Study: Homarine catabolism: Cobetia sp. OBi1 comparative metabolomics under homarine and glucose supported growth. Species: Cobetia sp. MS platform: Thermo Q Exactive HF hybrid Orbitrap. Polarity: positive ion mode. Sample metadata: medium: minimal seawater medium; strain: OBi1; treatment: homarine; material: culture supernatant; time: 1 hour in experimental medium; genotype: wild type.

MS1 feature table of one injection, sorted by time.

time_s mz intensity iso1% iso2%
726 274.986 2.0e4 - -
727 124.038 2.9e4 - -
727 359.139 2.3e4 - -
727 163.098 2.1e4 - -
727 328.979 2.0e4 - -
729 179.997 2.0e4 - -
730 314.002 3.5e4 - -
730 145.061 2.8e4 - -
730 151.087 2.1e4 - -
731 100.076 1.8e5 - -
731 168.030 2.2e4 - -
732 134.072 2.0e4 - -
733 186.055 5.0e4 - -
733 178.123 3.3e4 - -
733 180.070 2.6e4 - -
733 223.057 2.4e4 - -
733 275.135 2.2e4 - -
733 98.995 2.0e4 - -
733 274.038 3.9e4 - -
733 330.089 2.5e4 - -
733 153.091 2.4e4 - -
733 114.128 2.3e4 - -
733 258.009 2.2e4 - -
733 349.082 2.0e4 - -
733 247.166 2.0e4 - -
734 260.056 1.1e5 20 -
734 226.048 1.1e5 22 19
734 267.062 7.4e4 20 27
734 243.060 6.0e4 - -
734 283.039 3.7e4 - -
734 202.033 2.9e4 - -
734 311.052 2.7e4 - -
734 245.060 2.7e4 - -
735 100.113 1.3e5 - -
735 204.033 1.2e5 - -
735 277.054 8.8e4 - -
735 248.030 3.6e4 - -
736 190.057 2.7e4 - -
736 204.066 2.3e4 - -
737 127.025 9.1e4 - -
737 103.062 8.2e4 - -
737 187.006 5.8e4 - -
737 172.025 2.9e4 - -
737 236.027 2.5e4 - -
737 170.012 2.4e4 - -
737 123.081 2.4e4 - -
737 86.097 2.1e4 - -
737 148.112 2.1e4 - -
738 95.050 4.4e4 - -
738 228.033 4.0e4 - -
740 90.092 1.2e5 - -
741 123.056 3.1e4 - -
743 417.126 8.1e4 - -
743 564.131 4.1e4 - -
743 215.089 2.1e4 - -
743 120.056 2.1e4 - -
744 310.045 2.3e4 - -
745 434.138 6.1e4 - -
745 105.045 4.9e4 - -
745 417.157 4.1e4 - -
745 138.067 2.6e4 - -
745 397.399 2.3e4 - -
746 126.103 2.4e4 - -
747 371.187 1.5e5 - -
747 376.143 1.0e5 - -
747 269.011 6.0e4 - -
747 393.120 3.5e4 - -
747 337.154 2.4e4 - -
747 731.291 2.2e4 - -
747 433.103 2.1e4 - -
747 77.039 2.0e4 - -
747 143.049 1.5e5 - -
747 374.195 2.3e4 - -
747 184.030 2.1e4 - -
747 286.096 2.1e4 - -
748 101.108 9.2e4 - -
748 169.002 3.7e4 - -
748 586.112 2.9e4 - -
748 383.109 2.0e4 - -
749 129.066 2.0e4 - -
750 207.073 2.9e4 - -
750 102.067 2.3e4 - -
752 237.001 2.0e4 - -
752 184.181 2.0e4 - -
755 122.007 2.0e5 - -
755 314.998 3.0e4 - -
755 181.998 2.3e4 - -
756 180.110 5.2e4 - -
756 165.064 4.8e4 - -
756 93.045 3.6e4 - -
756 145.097 2.2e4 - -
757 106.087 1.2e5 - -
757 89.072 3.9e4 - -
757 217.108 2.7e4 - -
757 166.966 2.4e4 - -
757 355.369 2.0e4 - -
758 156.077 2.3e4 - -
758 104.037 2.2e4 - -
759 100.113 1.3e5 - -
759 290.975 3.3e4 - -
759 376.045 2.5e4 - -
760 64.017 1.8e5 - -
760 195.975 5.3e4 - -
760 231.983 4.6e4 - -
760 283.009 3.0e4 - -
760 462.220 2.4e4 - -
760 301.068 2.9e4 - -
760 214.984 2.2e4 - -
760 144.102 2.0e4 - -
761 313.001 9.6e4 - -
761 164.971 4.3e4 - -
761 158.015 3.6e4 - -
762 268.993 5.2e4 - -
762 239.985 3.5e4 - -
763 75.101 1.6e5 - -
763 120.973 5.6e4 - -
763 95.050 5.1e4 - -
763 84.082 2.1e4 - -
764 112.062 1.8e5 - -
764 80.050 1.7e5 - -
764 73.077 1.4e5 - -
764 94.546 9.3e4 - -
764 96.056 7.7e4 - -
764 69.046 6.3e4 - -
764 120.056 5.7e4 - -
764 123.056 4.6e4 - -
764 86.097 4.6e4 - -
764 107.061 4.1e4 - -
764 97.052 3.9e4 - -
764 165.991 3.0e4 - -
764 85.052 2.6e4 - -
764 136.062 2.6e4 - -
764 324.077 2.4e4 - -
764 304.992 2.4e4 - -
764 106.066 2.0e4 - -
764 73.066 2.0e4 - -
764 319.115 2.0e4 - -
765 126.078 2.5e4 - -
767 74.061 1.0e5 - -
767 186.944 3.1e4 - -
768 71.061 1.5e5 - -
768 139.988 1.1e5 - -
768 156.029 3.2e4 - -
768 72.045 2.2e4 - -
769 182.032 1.2e5 - -
769 318.113 7.6e4 - -
769 136.076 2.9e4 - -
769 270.989 2.8e4 - -
770 183.029 1.4e5 - -
770 178.987 1.2e5 - -
770 156.991 7.2e4 - -
770 219.990 3.6e4 - -
770 238.989 3.4e4 - -
770 271.008 2.0e4 - -
771 84.012 7.1e4 - -
772 64.017 1.8e5 - -
772 155.982 9.0e4 - -
772 181.998 2.0e4 - -
773 95.050 5.4e4 - -
773 77.039 2.0e4 - -
773 80.050 1.5e5 11 -
773 237.988 7.4e4 - -
773 106.053 3.0e4 - -
773 170.118 2.1e4 - -
773 370.983 2.1e4 - -
774 227.019 3.5e4 - -
774 96.958 2.6e4 - -
774 113.046 2.1e4 - -
774 236.074 2.0e4 - -
775 216.095 2.8e4 - -
776 160.023 2.0e4 - -
777 122.082 1.9e5 - -
778 179.997 2.5e4 - -
779 115.965 2.5e4 - -
779 137.071 2.1e4 - -
780 207.018 1.8e5 - -
780 193.002 1.4e5 - -
780 209.013 7.4e4 - -
780 181.015 5.0e4 - -
780 151.087 2.5e4 - -
780 95.019 2.1e4 - -
781 333.123 4.3e4 - -
781 200.043 3.2e4 - -
782 230.140 2.2e4 - -
783 141.984 4.6e4 - -
783 198.009 3.0e4 - -
783 362.066 2.9e4 - -
783 163.098 2.5e4 - -
784 100.076 2.0e5 - -
784 118.035 2.1e4 - -
785 94.546 7.7e4 - -
785 307.024 2.2e4 - -
786 319.107 3.4e4 - -
786 359.139 2.6e4 - -
786 284.989 2.2e4 - -
786 240.999 3.0e4 - -
786 305.990 2.7e4 - -
786 452.994 2.1e4 - -
787 348.050 7.5e4 22 -
787 124.038 4.2e4 - -
788 95.050 4.4e4 - -
789 360.181 2.0e4 - -
790 106.087 1.2e5 - -
790 194.998 5.6e4 - -
790 151.097 2.2e4 - -
790 150.103 2.1e4 - -
790 123.081 2.0e4 - -
791 158.986 3.7e4 - -
792 138.066 2.4e4 - -
793 180.982 4.5e4 - -
793 437.926 3.7e4 - -
793 267.977 2.4e4 - -
793 183.010 2.1e4 - -
794 225.021 9.7e4 - -
794 199.006 3.5e4 - -
794 179.054 3.1e4 - -
794 270.012 2.2e4 - -
794 179.997 2.2e4 - -
794 237.001 2.2e4 - -
795 253.965 2.6e4 - -
796 166.966 2.0e4 - -
797 281.971 2.2e4 - -
798 325.961 3.0e4 - -
799 90.092 1.1e5 - -
799 221.024 6.1e4 - -
799 124.004 3.6e4 - -
799 75.094 2.6e4 - -
799 223.021 2.5e4 - -
800 84.064 1.5e5 - -
800 199.042 1.3e5 - -
800 201.039 3.8e4 - -
800 411.989 2.1e4 - -
801 122.007 1.9e5 - -
801 403.938 4.1e4 - -
801 297.961 2.7e4 - -
802 100.113 1.5e5 - -
802 227.872 2.4e4 - -
802 328.979 2.4e4 - -
803 382.131 1.2e5 - -
803 203.007 6.7e4 - -
803 226.022 3.2e4 - -
804 256.984 3.4e4 - -
804 274.995 2.4e4 - -
804 260.998 2.1e4 - -
805 112.040 2.3e4 - -
810 61.068 2.6e4 - -
811 347.016 7.0e4 - -
811 365.014 6.1e4 - -
811 531.000 4.9e4 - -
811 363.980 2.5e4 - -
811 321.966 2.3e4 - -
812 114.092 2.0e5 - -
812 350.047 1.5e5 - -
812 115.123 7.0e4 - -
812 592.988 5.8e4 52 33
812 122.548 5.4e4 - -
812 487.014 4.2e4 - -
812 286.249 3.3e4 - -
812 542.022 3.1e4 - -
812 270.148 2.2e4 - -
812 154.087 2.2e4 - -
812 325.034 1.0e5 22 17
812 663.011 5.1e4 - -
812 526.044 5.1e4 - -
812 246.965 5.0e4 - -
812 366.061 3.4e4 - -
812 461.030 2.8e4 - -
812 409.004 2.5e4 - -
812 405.001 2.4e4 - -
812 149.082 2.2e4 - -
812 314.147 2.2e4 - -
813 94.546 9.1e4 - -
813 334.143 5.0e4 - -
813 95.050 4.5e4 - -
813 306.112 2.4e4 - -
814 122.082 1.8e5 - -
814 303.023 6.8e4 - -
814 456.075 5.8e4 - -
814 327.023 4.2e4 - -
814 220.028 2.3e4 - -
815 323.001 4.4e4 - -
815 351.050 3.1e4 - -
815 123.056 3.1e4 - -
815 664.014 2.0e4 - -
816 364.028 2.0e5 17 -
816 485.018 1.9e5 34 -
816 439.048 6.4e4 - -
816 237.054 4.9e4 - -
816 61.062 3.8e4 - -
816 444.004 3.1e4 - -
816 500.995 2.7e4 - -
816 732.981 2.7e4 - -
816 532.002 2.6e4 - -
816 509.018 2.5e4 - -
817 71.061 1.5e5 - -
817 151.087 2.4e4 - -
817 227.870 2.2e4 - -
818 489.973 4.0e4 - -
818 547.963 2.4e4 - -
819 284.164 3.8e4 - -
819 343.155 2.1e4 - -
820 92.071 1.5e5 - -
820 305.990 9.8e4 - -
820 452.994 8.4e4 47 31
820 287.992 4.9e4 - -
820 380.992 3.4e4 - -
820 129.103 3.3e4 - -
820 371.961 2.1e4 - -
821 119.040 1.6e5 - -
821 360.181 2.2e4 - -
822 139.087 2.2e4 - -
823 403.938 3.7e4 - -
823 363.980 2.5e4 - -
824 245.020 3.6e4 - -
824 274.995 2.3e4 - -
824 364.045 2.2e4 - -
824 299.155 2.2e4 - -
825 64.017 1.4e5 - -
825 375.938 2.4e4 - -
825 163.098 2.2e4 - -
825 211.170 2.0e4 - -
826 165.064 5.5e4 - -
826 221.024 4.5e4 - -
826 195.975 3.2e4 - -
826 223.987 2.9e4 - -
826 96.958 2.4e4 - -
826 255.101 2.3e4 - -
826 259.009 3.1e4 - -
826 325.961 2.8e4 - -
826 272.970 2.8e4 - -
826 260.998 2.0e4 - -
826 397.399 2.0e4 - -
827 180.109 3.1e4 - -
827 118.035 2.6e4 - -
827 128.954 2.6e4 - -
827 314.002 2.5e4 - -
827 98.995 2.2e4 - -
827 186.944 2.2e4 - -
828 155.982 9.0e4 - -
828 62.983 2.4e4 - -
828 219.990 2.1e4 - -
829 203.007 5.8e4 - -
829 314.998 2.7e4 - -
829 239.985 2.7e4 - -
829 200.043 2.4e4 - -
830 247.984 5.5e4 - -
830 95.050 4.6e4 - -
830 280.984 4.5e4 - -
830 231.983 4.4e4 - -
830 120.973 4.3e4 - -
830 437.926 3.4e4 - -
830 241.019 3.0e4 - -
830 297.960 2.9e4 - -
830 437.997 2.4e4 - -
830 98.061 2.2e4 - -
830 219.983 2.1e4 - -
830 184.030 2.0e4 - -
831 75.101 1.9e5 - -
831 239.022 8.2e4 - -
831 237.988 5.9e4 - -
831 240.023 3.8e4 - -
831 281.971 2.5e4 - -
831 226.022 2.4e4 - -
831 240.999 2.3e4 - -
831 238.989 2.3e4 - -
831 129.066 2.0e4 - -
832 259.021 2.3e4 - -
835 201.031 5.8e4 - -
835 473.964 2.1e4 - -
835 149.082 2.0e4 - -
836 289.049 3.1e4 - -
837 282.970 5.5e4 - -
837 203.994 5.1e4 - -
837 223.945 3.9e4 - -
837 199.997 2.2e4 - -
837 258.955 2.0e4 - -
838 220.134 4.7e4 - -
838 411.989 2.2e4 - -
840 119.040 1.9e5 - -
840 71.061 1.4e5 - -
840 180.003 2.1e4 - -
841 253.016 3.5e4 - -
841 236.052 6.2e4 - -
841 284.988 2.3e4 - -
841 226.977 2.3e4 - -
842 94.547 7.3e4 - -
842 245.008 6.2e4 - -
842 217.008 5.2e4 - -
842 298.163 4.2e4 - -
842 378.061 2.5e4 - -
843 268.993 5.7e4 - -
843 213.036 2.2e4 - -
843 240.143 2.1e4 - -
844 195.025 1.7e5 9 13
844 412.930 2.7e4 - -
844 335.103 2.6e4 - -
844 318.975 2.1e4 - -
845 257.092 1.8e5 - -
845 446.930 2.3e4 - -
845 355.369 2.1e4 - -
